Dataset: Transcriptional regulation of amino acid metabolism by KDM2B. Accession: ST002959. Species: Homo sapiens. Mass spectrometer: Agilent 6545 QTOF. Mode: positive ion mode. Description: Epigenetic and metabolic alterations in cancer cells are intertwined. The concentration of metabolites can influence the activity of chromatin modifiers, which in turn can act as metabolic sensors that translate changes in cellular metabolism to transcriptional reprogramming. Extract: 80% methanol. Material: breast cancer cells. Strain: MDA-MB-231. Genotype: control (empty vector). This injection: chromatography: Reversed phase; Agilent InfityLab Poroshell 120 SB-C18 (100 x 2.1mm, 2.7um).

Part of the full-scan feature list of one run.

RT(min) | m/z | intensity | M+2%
0.16 | 193.987 | 6.3e5 | -
0.16 | 207.966 | 2.4e5 | -
0.16 | 148.976 | 2.0e5 | -
0.16 | 106.086 | 1.8e5 | -
0.20 | 172.977 | 5.9e5 | -
0.24 | 162.968 | 4.5e5 | -
0.35 | 114.055 | 2.3e5 | -
0.58 | 173.029 | 6.1e5 | -
0.76 | 136.989 | 3.8e5 | -
0.78 | 114.091 | 2.3e5 | -
0.84 | 136.953 | 3.7e5 | -
0.88 | 136.989 | 3.5e5 | -
0.93 | 125.039 | 4.0e5 | -
0.93 | 111.023 | 2.9e5 | -
0.94 | 291.639 | 1.1e6 | -
0.94 | 245.081 | 3.1e5 | -
0.94 | 246.090 | 2.6e5 | -
0.94 | 302.139 | 1.9e5 | -
0.96 | 200.766 | 8.6e5 | -
0.96 | 343.143 | 4.3e5 | -
0.96 | 230.117 | 4.2e5 | -
0.96 | 287.174 | 3.6e5 | -
0.96 | 205.437 | 2.5e5 | -
0.97 | 271.197 | 1.0e6 | 12
0.97 | 183.141 | 6.3e5 | -
0.98 | 94.104 | 5.7e5 | -
0.98 | 292.141 | 3.0e5 | -
0.98 | 216.137 | 2.6e5 | -
0.98 | 385.177 | 2.4e5 | -
1.00 | 102.617 | 1.1e6 | -
1.00 | 328.119 | 9.6e5 | 27
1.00 | 143.997 | 7.7e5 | -
1.00 | 325.626 | 6.7e5 | -
1.00 | 344.946 | 4.2e5 | -
1.00 | 414.954 | 4.2e5 | -
1.00 | 262.992 | 4.1e5 | -
1.00 | 400.938 | 3.5e5 | -
1.00 | 344.096 | 3.5e5 | -
1.00 | 302.970 | 3.4e5 | -
1.00 | 442.877 | 2.8e5 | -
1.00 | 401.939 | 2.6e5 | -
1.00 | 332.963 | 2.3e5 | -
1.00 | 114.091 | 2.2e5 | -
1.00 | 312.919 | 1.8e5 | -
1.00 | 360.923 | 1.8e5 | -
1.00 | 414.105 | 1.8e5 | -
1.00 | 222.970 | 1.8e5 | -
1.00 | 303.109 | 1.6e5 | -
1.01 | 88.991 | 1.6e6 | -
1.01 | 248.976 | 1.5e6 | -
1.01 | 214.988 | 1.3e6 | -
1.01 | 172.978 | 1.1e6 | -
1.01 | 286.958 | 1.1e6 | 42
1.01 | 161.029 | 1.0e6 | -
1.01 | 146.029 | 1.0e6 | -
1.01 | 140.952 | 9.0e5 | -
1.01 | 200.972 | 9.0e5 | -
1.01 | 174.975 | 6.6e5 | -
1.01 | 300.973 | 5.3e5 | -
1.01 | 330.931 | 4.7e5 | -
1.01 | 144.948 | 4.3e5 | -
1.01 | 362.956 | 4.1e5 | -
1.01 | 85.591 | 3.9e5 | -
1.01 | 263.941 | 3.3e5 | -
1.01 | 304.968 | 3.3e5 | -
1.01 | 398.904 | 3.3e5 | -
1.01 | 195.017 | 3.2e5 | -
1.01 | 348.940 | 3.0e5 | -
1.01 | 402.934 | 2.9e5 | -
1.01 | 198.939 | 2.8e5 | -
1.01 | 301.974 | 2.6e5 | -
1.01 | 236.958 | 2.5e5 | -
1.01 | 316.950 | 2.5e5 | -
1.01 | 201.973 | 2.4e5 | -
1.01 | 277.956 | 2.4e5 | -
1.01 | 415.954 | 2.4e5 | -
1.01 | 254.932 | 2.2e5 | -
1.01 | 376.972 | 2.1e5 | -
1.01 | 314.952 | 2.1e5 | -
1.01 | 277.025 | 2.1e5 | -
1.01 | 241.999 | 1.9e5 | -
1.01 | 512.885 | 1.7e5 | -
1.01 | 249.962 | 1.7e5 | -
1.02 | 110.009 | 1.6e6 | 14
1.02 | 125.986 | 9.3e5 | -
1.02 | 114.988 | 8.7e5 | -
1.02 | 160.045 | 7.6e5 | -
1.02 | 181.002 | 7.2e5 | -
1.02 | 158.012 | 5.3e5 | -
1.02 | 176.974 | 5.2e5 | -
1.02 | 132.077 | 4.6e5 | -
1.02 | 109.035 | 3.2e5 | -
1.02 | 202.970 | 3.1e5 | -
1.02 | 136.602 | 3.0e5 | -
1.02 | 311.141 | 2.9e5 | -
1.02 | 258.927 | 2.3e5 | -
1.02 | 92.025 | 2.2e5 | -
1.02 | 93.022 | 2.0e5 | -
1.03 | 268.960 | 1.4e6 | -
1.03 | 266.927 | 7.1e5 | -
